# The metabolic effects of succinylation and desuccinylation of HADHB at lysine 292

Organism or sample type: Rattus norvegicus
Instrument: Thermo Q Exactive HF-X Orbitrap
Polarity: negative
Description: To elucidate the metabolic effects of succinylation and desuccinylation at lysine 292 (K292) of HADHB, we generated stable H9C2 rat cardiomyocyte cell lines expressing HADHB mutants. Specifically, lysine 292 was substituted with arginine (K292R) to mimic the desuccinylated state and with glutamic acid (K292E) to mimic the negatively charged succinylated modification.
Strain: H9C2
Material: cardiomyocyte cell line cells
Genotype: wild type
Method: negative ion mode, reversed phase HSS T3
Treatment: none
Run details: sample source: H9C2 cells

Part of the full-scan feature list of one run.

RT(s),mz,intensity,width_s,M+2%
410,333.155,1.0e6,4,-
410,90.027,9.8e5,13,-
410,144.991,8.6e5,13,-
411,505.426,1.8e6,4,-
411,225.007,1.4e6,11,-
411,432.032,1.4e6,11,-
411,572.337,1.3e6,6,-
411,842.593,1.2e6,13,-
411,281.211,9.7e5,10,-
411,113.023,9.1e5,25,-
411,136.050,7.8e5,27,-
411,319.228,1.6e6,13,-
411,365.267,1.4e6,13,-
411,314.939,1.2e6,21,-
411,595.289,6.5e5,4,-
412,239.058,5.5e6,9,-
412,247.188,2.6e6,3,-
412,241.038,1.9e6,5,-
412,527.027,1.8e6,13,-
412,471.438,1.4e6,4,-
412,499.071,1.2e6,10,-
412,858.530,9.5e5,7,-
412,433.032,7.3e5,11,-
413,91.021,3.1e6,5,-
413,343.285,2.2e6,8,-
413,567.532,1.9e6,7,-
413,510.997,1.1e6,10,-
413,167.019,6.8e5,4,-
414,259.191,3.9e6,5,-
414,297.279,3.7e6,10,-
414,371.064,2.1e6,9,-
414,294.215,2.0e6,7,-
414,136.862,6.8e5,48,-
414,247.170,4.6e6,5,-
414,303.217,2.8e6,5,-
414,792.568,1.3e6,3,-
415,379.314,3.0e6,3,-
415,380.320,2.3e6,3,-
415,347.242,1.5e6,5,-
415,262.180,1.1e6,3,-
415,97.040,8.7e5,15,-
415,250.180,7.2e5,3,-
416,293.213,6.7e6,7,-
416,285.243,4.4e6,7,-
416,333.170,2.9e6,3,-
416,357.013,2.6e6,4,-
416,411.018,2.0e6,6,-
416,506.323,1.8e6,8,-
416,343.169,1.3e6,3,-
416,377.040,1.2e6,5,-
416,337.132,1.2e6,7,-
417,279.091,5.6e6,4,-
417,433.064,5.1e6,4,26
417,409.022,2.9e6,5,-
417,307.121,2.6e6,3,-
417,211.170,1.7e6,15,-
417,345.243,1.3e6,5,-
417,325.311,8.7e5,16,-
417,98.024,1.5e6,28,-
417,316.935,9.9e5,31,-
417,549.365,8.6e5,6,-
418,528.309,6.2e6,10,-
418,83.024,5.8e6,3,-
418,132.899,5.0e6,11,-
418,277.145,3.9e6,5,-
418,284.223,3.3e6,4,-
418,137.891,3.1e6,14,-
418,325.238,2.5e6,7,-
418,334.203,1.8e6,5,-
418,455.240,1.6e6,26,-
418,160.937,1.4e6,16,-
418,351.184,1.4e6,10,-
418,762.526,1.4e6,4,-
418,115.003,1.3e6,37,-
418,540.273,1.1e6,4,-
418,109.069,1.1e6,5,-
418,179.034,1.1e6,10,-
418,510.291,9.9e5,10,-
418,412.226,9.9e5,5,-
418,257.154,9.5e5,5,-
418,136.964,9.3e5,10,-
418,321.243,8.2e5,3,-
418,386.272,8.2e5,5,-
418,80.964,8.0e5,10,-
418,138.889,8.0e5,12,-
418,323.169,7.7e5,16,-
418,190.948,7.3e5,18,-
418,79.955,7.2e5,10,-
418,357.077,7.1e5,16,-
418,528.028,6.4e5,5,-
419,771.522,6.8e6,6,-
419,766.543,6.5e6,4,23
419,772.524,6.4e6,5,-
419,555.272,5.8e6,6,-
419,776.563,5.0e6,4,19
419,700.531,4.9e6,4,22
419,463.282,4.8e6,5,-
419,720.495,4.7e6,4,-
419,795.510,4.2e6,7,-
419,507.272,4.1e6,6,-
419,309.278,3.9e6,7,-
419,481.255,3.9e6,7,-
419,793.500,3.9e6,7,-
419,152.001,3.8e6,10,-
419,742.538,3.8e6,5,-
419,511.302,3.8e6,7,-
419,726.543,3.2e6,4,-
419,736.528,3.1e6,4,-
419,195.044,3.1e6,6,-
419,99.925,3.0e6,9,-
419,716.525,3.0e6,4,-
419,166.017,3.0e6,7,-
419,409.272,2.9e6,7,-
419,759.518,2.7e6,9,-
419,744.553,2.6e6,4,-
419,457.294,2.6e6,3,-
419,570.467,2.6e6,5,-
419,314.252,2.5e6,15,-
419,477.217,2.5e6,4,-
419,112.936,2.4e6,6,-
419,792.557,2.4e6,3,-
419,797.536,2.3e6,8,-
419,174.015,2.3e6,7,-
419,698.516,2.2e6,4,-
419,103.002,2.1e6,16,-
419,223.170,2.1e6,10,-
419,433.190,2.1e6,4,-
419,531.273,2.1e6,6,-
419,817.501,2.0e6,7,-
419,674.517,2.0e6,5,-
419,348.220,2.0e6,7,-
419,350.216,1.9e6,5,-
419,725.536,1.9e6,4,-
419,734.513,1.9e6,5,-
419,275.169,1.8e6,8,-
419,237.091,1.7e6,5,-
419,764.530,1.6e6,4,-
419,778.575,1.6e6,10,-
419,133.013,1.5e6,14,-
419,798.530,1.4e6,7,-
419,740.522,1.3e6,4,-
419,421.271,1.2e6,20,-
419,343.227,1.1e6,7,-
419,355.284,1.1e6,9,-
419,418.298,1.0e6,7,-
419,843.513,1.0e6,9,-
419,112.998,9.8e5,7,-
419,339.255,9.7e5,5,-
419,381.296,9.4e5,4,-
419,536.258,9.1e5,6,-
419,570.277,9.0e5,5,-
419,83.170,9.0e5,6,-
419,799.548,9.0e5,13,-
419,496.270,8.9e5,6,-
419,413.223,8.8e5,5,-
419,119.975,8.7e5,13,-
419,230.986,8.3e5,28,-
419,516.309,8.3e5,4,-
419,353.342,8.2e5,16,-
419,432.311,8.1e5,7,-
419,379.321,7.3e5,5,-
419,173.081,7.2e5,10,-
419,317.211,7.1e5,5,-
419,357.265,7.0e5,4,-
420,819.514,5.5e6,8,-
420,465.301,5.2e6,28,-
420,118.926,5.1e6,4,-
420,407.257,3.8e6,10,-
420,719.489,3.8e6,5,-
420,821.532,3.2e6,8,-
420,379.296,2.6e6,4,-
420,458.293,2.2e6,4,-
420,760.525,2.1e6,7,-
420,733.498,1.5e6,6,-
420,361.202,1.4e6,7,-
420,413.269,1.3e6,3,-
420,743.484,1.3e6,6,-
420,411.151,1.1e6,7,-
420,791.479,8.4e5,3,-
420,465.137,7.7e5,4,-
420,77.791,7.1e5,10,-
420,291.198,5.9e5,12,-
420,94.980,3.6e6,10,-
420,331.205,3.4e6,7,-
420,432.277,3.3e6,6,-
420,129.018,2.5e6,32,-
420,769.500,2.2e6,7,-
420,390.268,1.9e6,7,-
420,557.287,1.8e6,5,-
420,554.291,1.6e6,6,-
420,495.273,1.4e6,7,-
420,527.033,1.2e6,8,-
420,501.320,1.2e6,3,-
420,383.290,1.1e6,3,-
420,305.177,1.1e6,13,-
420,287.222,1.0e6,13,-
420,386.236,9.9e5,7,-
420,377.079,9.2e5,14,-
420,834.525,9.1e5,13,-
420,356.263,9.0e5,6,-
